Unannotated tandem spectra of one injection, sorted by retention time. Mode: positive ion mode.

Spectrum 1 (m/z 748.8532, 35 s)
strong (>30%): 96.922 98.919 112.896 114.893 216.923 232.896 234.894
medium (5-30%): 80.948 90.977 106.951 122.924 218.920 222.867 224.865 226.951 242.924 282.824 302.830

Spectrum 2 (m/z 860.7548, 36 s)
strong (>30%): 112.896 114.893
medium (5-30%): 96.922 98.919 288.769
weak (<5%): 80.948 116.891 256.819 290.766 304.743 306.740

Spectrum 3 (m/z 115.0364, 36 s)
strong (>30%): 115.037
weak (<5%): 50.369 50.875 57.477 63.372 71.214 72.646 94.649 97.259 102.745

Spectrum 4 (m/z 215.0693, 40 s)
strong (>30%): 215.069
weak (<5%): 58.065 125.071 197.092

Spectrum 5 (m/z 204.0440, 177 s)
strong (>30%): 145.008 163.018 181.029
medium (5-30%): 121.958 151.018
weak (<5%): 97.007 133.008 139.968 139.982 158.060 162.031 186.035 186.054

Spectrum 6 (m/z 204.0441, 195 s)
strong (>30%): 163.018 181.029
medium (5-30%): 121.958 145.008 151.018 162.055
weak (<5%): 133.007 139.982 162.031 186.034

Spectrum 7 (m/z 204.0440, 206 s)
strong (>30%): 163.018 181.029
medium (5-30%): 121.958 145.008 151.018
weak (<5%): 97.008 133.007 139.968 139.982 162.030 186.034 204.045

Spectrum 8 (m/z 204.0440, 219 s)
strong (>30%): 145.008 163.018 181.029
medium (5-30%): 121.958 139.982 151.018
weak (<5%): 97.007 133.008 139.970 162.031 186.034 204.045

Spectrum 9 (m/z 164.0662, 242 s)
strong (>30%): 100.024 118.035
medium (5-30%): 82.014 105.033 115.087 121.958 123.040 123.955 141.051 149.012
weak (<5%): 105.070 122.097 131.002 164.069

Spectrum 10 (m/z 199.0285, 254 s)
strong (>30%): 106.992 125.002 158.003 176.013
medium (5-30%): 74.096 97.007 115.964 130.008 148.019
weak (<5%): 57.034 78.997 87.044 100.076 128.951 133.974 143.070

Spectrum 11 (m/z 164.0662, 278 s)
strong (>30%): 100.024 118.035
medium (5-30%): 82.014 105.033 115.087 121.958 123.040 123.955 141.051 149.012
weak (<5%): 131.002 132.049

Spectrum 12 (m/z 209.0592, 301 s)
strong (>30%): 84.960 135.023 173.039 209.060
medium (5-30%): 102.970 123.023 125.954 125.986 133.007 143.997 153.034 161.039 191.049
weak (<5%): 117.959 120.981 126.972 147.023 149.059

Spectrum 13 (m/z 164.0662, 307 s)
strong (>30%): 100.024 118.035
medium (5-30%): 82.014 105.033 115.087 121.958 123.040 141.051 149.012
weak (<5%): 123.955 131.001 132.049

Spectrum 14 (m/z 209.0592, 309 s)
strong (>30%): 84.960 125.986 135.023 209.060
medium (5-30%): 102.970 123.023 133.007 143.997 153.034 161.039 173.039 191.049
weak (<5%): 117.959 120.981 121.065 125.954 149.060 167.013

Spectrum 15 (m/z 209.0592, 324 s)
strong (>30%): 84.960 125.986 135.023 209.060
medium (5-30%): 102.970 117.959 123.023 125.953 143.997 153.034 161.039 173.039
weak (<5%): 120.981 133.007 147.023 162.007 167.013 191.050

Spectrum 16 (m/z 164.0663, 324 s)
strong (>30%): 100.024 118.035
medium (5-30%): 82.014 105.033 115.087 121.958 123.040 141.051 149.012
weak (<5%): 107.049 123.955 131.001 132.049

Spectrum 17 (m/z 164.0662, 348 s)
strong (>30%): 100.024 118.035
medium (5-30%): 82.014 105.033 115.086 121.958 123.040 141.051 149.012
weak (<5%): 123.955 131.002

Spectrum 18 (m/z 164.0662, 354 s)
strong (>30%): 100.024 118.035
medium (5-30%): 82.014 105.033 115.087 123.040 141.051 149.012
weak (<5%): 121.958 123.955 131.001

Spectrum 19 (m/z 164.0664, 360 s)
strong (>30%): 100.024 118.035
medium (5-30%): 82.014 115.087 121.958 123.040 141.051 149.012
weak (<5%): 105.033 123.955 131.001 132.049

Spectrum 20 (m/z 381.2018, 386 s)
strong (>30%): 316.975 381.204
medium (5-30%): 137.069 220.906 258.969 272.950 286.962 298.964
weak (<5%): 202.896

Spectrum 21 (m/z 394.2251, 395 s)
strong (>30%): 227.095 243.091 245.106 261.101 353.200 371.210
medium (5-30%): 141.060 203.058 217.048 250.108 256.894 257.105 275.116 370.221 394.223

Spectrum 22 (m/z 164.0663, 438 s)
strong (>30%): 100.024 118.035
medium (5-30%): 82.014 105.034 115.087 123.040 141.051 149.012
weak (<5%): 121.958 131.002

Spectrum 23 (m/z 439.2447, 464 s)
strong (>30%): 189.006 203.021 215.057 271.083 299.115 339.183 357.147
medium (5-30%): 170.995 174.990 185.011 199.026 213.042 217.036 243.053 289.093 337.165 373.188 397.199

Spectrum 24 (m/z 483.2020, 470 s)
strong (>30%): 115.087 357.147
medium (5-30%): 196.930 441.333

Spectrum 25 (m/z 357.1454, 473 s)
strong (>30%): 113.071 245.079 251.866 292.915 310.897 357.145
medium (5-30%): 118.063 120.883 237.267 244.263 262.902 264.940

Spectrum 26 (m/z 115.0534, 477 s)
strong (>30%): 58.065 87.092
medium (5-30%): 56.050

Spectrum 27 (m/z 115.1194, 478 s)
strong (>30%): 58.065 87.092
medium (5-30%): 56.050

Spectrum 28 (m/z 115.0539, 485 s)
strong (>30%): 58.065 87.092
medium (5-30%): 56.050

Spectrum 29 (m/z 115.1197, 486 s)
strong (>30%): 58.065 87.092
medium (5-30%): 56.050

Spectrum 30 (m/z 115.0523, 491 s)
strong (>30%): 58.065 87.092
medium (5-30%): 56.050

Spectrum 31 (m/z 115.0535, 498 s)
strong (>30%): 58.065 87.092
medium (5-30%): 56.050

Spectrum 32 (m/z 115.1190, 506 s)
strong (>30%): 58.065 87.092
medium (5-30%): 56.050

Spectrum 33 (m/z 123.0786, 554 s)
strong (>30%): 82.052
medium (5-30%): 81.045
weak (<5%): 54.034 95.060 123.079

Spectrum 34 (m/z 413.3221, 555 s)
strong (>30%): 413.324
medium (5-30%): 371.163 372.166
weak (<5%): 373.159

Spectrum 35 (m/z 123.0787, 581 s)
strong (>30%): 82.052
medium (5-30%): 81.045 123.079
weak (<5%): 54.034 83.060 95.060

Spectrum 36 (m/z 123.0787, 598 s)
strong (>30%): 82.053
medium (5-30%): 81.045
weak (<5%): 123.080

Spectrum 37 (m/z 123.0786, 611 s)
strong (>30%): 82.052
medium (5-30%): 81.045
weak (<5%): 54.034 95.060 123.079

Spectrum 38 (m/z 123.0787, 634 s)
strong (>30%): 82.053
medium (5-30%): 81.045 123.079
weak (<5%): 54.034

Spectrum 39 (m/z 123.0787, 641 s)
strong (>30%): 82.053
medium (5-30%): 81.045 123.079

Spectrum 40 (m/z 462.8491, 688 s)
strong (>30%): 90.977 158.964
medium (5-30%): 86.038 122.925 435.093

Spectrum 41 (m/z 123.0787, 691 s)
strong (>30%): 82.053
medium (5-30%): 81.045 123.079
weak (<5%): 54.034 95.061

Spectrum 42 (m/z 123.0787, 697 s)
strong (>30%): 82.053
medium (5-30%): 81.045 123.080
weak (<5%): 54.034 95.060

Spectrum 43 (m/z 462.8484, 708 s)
strong (>30%): 90.977 158.964
medium (5-30%): 122.925
weak (<5%): 181.090

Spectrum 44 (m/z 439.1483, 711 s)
strong (>30%): 357.146 371.162
medium (5-30%): 98.919
weak (<5%): 90.976 103.055 165.032 218.091 254.890 280.862 290.200 290.853 300.216 432.798

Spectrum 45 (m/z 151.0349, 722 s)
strong (>30%): 88.004 97.009 108.056 111.020 119.063
medium (5-30%): 78.999 82.014 87.004 96.020 100.024 113.071 115.964 128.019 133.974 138.980
weak (<5%): 110.008 113.963 118.035

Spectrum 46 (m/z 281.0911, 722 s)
strong (>30%): 199.039 217.049
medium (5-30%): 84.960 235.060 240.065
weak (<5%): 102.970 171.044 189.054

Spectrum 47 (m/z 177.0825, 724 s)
strong (>30%): 134.038 154.067
medium (5-30%): 124.061 125.033 135.926 143.043 153.071 153.937 153.980
weak (<5%): 111.968 115.086 127.954 135.970 137.068 145.062 149.012 157.054 163.072

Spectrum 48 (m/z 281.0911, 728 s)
strong (>30%): 199.039 217.049
medium (5-30%): 84.960 235.060 240.065
weak (<5%): 102.970 189.054

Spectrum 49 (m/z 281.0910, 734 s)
strong (>30%): 199.039 217.049
medium (5-30%): 84.960 235.060 240.065
weak (<5%): 102.970 189.055

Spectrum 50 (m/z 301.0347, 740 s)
strong (>30%): 113.071
medium (5-30%): 114.079 170.985 187.016 188.024 208.013 214.003 230.945 235.871 260.009
weak (<5%): 115.979 188.933 191.012 202.004 205.027 207.875 225.886 236.872

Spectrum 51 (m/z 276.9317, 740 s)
strong (>30%): 193.076 235.168
medium (5-30%): 75.930 105.978 115.087 132.922 134.958 175.066 177.967 219.092 219.179 220.906 242.217

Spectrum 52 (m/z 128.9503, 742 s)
strong (>30%): 85.007 86.006 111.968
medium (5-30%): 84.015 88.076 93.020 94.012 95.012 97.016 108.023 122.019
weak (<5%): 58.065 76.002 77.001 95.017 101.071 109.022

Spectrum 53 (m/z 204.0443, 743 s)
strong (>30%): 121.958 145.008 163.018 181.029
medium (5-30%): 111.968 112.966 113.964 133.007 139.968 151.018 192.116
weak (<5%): 113.071 139.982 144.082 183.111 186.034 193.116 204.045

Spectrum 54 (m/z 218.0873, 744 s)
strong (>30%): 135.926 149.012 153.937 176.972 177.007 195.072
medium (5-30%): 88.968 128.951 131.002 134.954 146.961 152.964 167.023 172.028 177.061 194.982 195.018 218.087

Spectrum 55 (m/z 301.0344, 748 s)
strong (>30%): 113.071
medium (5-30%): 114.079 187.016 188.024 202.003 205.027 208.014 214.004 260.009
weak (<5%): 115.979 170.985 190.004 200.024 220.015 235.870 236.876 253.880 254.886

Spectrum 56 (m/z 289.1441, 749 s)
strong (>30%): 193.076 206.981 224.990
medium (5-30%): 175.065 216.092 223.996 224.927 248.007 265.930 289.144
weak (<5%): 113.071 137.070 189.017 205.986 222.993 225.886 236.937 248.931

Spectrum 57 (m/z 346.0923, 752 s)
strong (>30%): 113.071 188.024 232.014
medium (5-30%): 193.076 208.955 214.003 231.055 250.024 299.888
weak (<5%): 90.976 136.030 152.056 170.986 202.004 208.014 226.894 304.951 320.997

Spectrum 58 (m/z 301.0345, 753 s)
strong (>30%): 113.071
medium (5-30%): 114.079 187.016 188.024 202.003 205.027 208.014 236.878 253.881 254.888 260.009
weak (<5%): 115.979 170.985 190.003 200.024 214.003 220.014 235.872

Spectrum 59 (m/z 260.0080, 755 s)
strong (>30%): 113.071
medium (5-30%): 114.079 149.012 177.007 187.016 188.024 191.012
weak (<5%): 170.985 173.001 202.004 205.027 208.014

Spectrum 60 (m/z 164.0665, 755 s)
strong (>30%): 100.024 118.035
medium (5-30%): 82.014 115.087 121.958 123.040 141.051 149.012
weak (<5%): 105.033 123.955 131.002 132.049 140.973

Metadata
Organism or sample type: Equus quagga boehmi
Mass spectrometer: Q Exactive
Sample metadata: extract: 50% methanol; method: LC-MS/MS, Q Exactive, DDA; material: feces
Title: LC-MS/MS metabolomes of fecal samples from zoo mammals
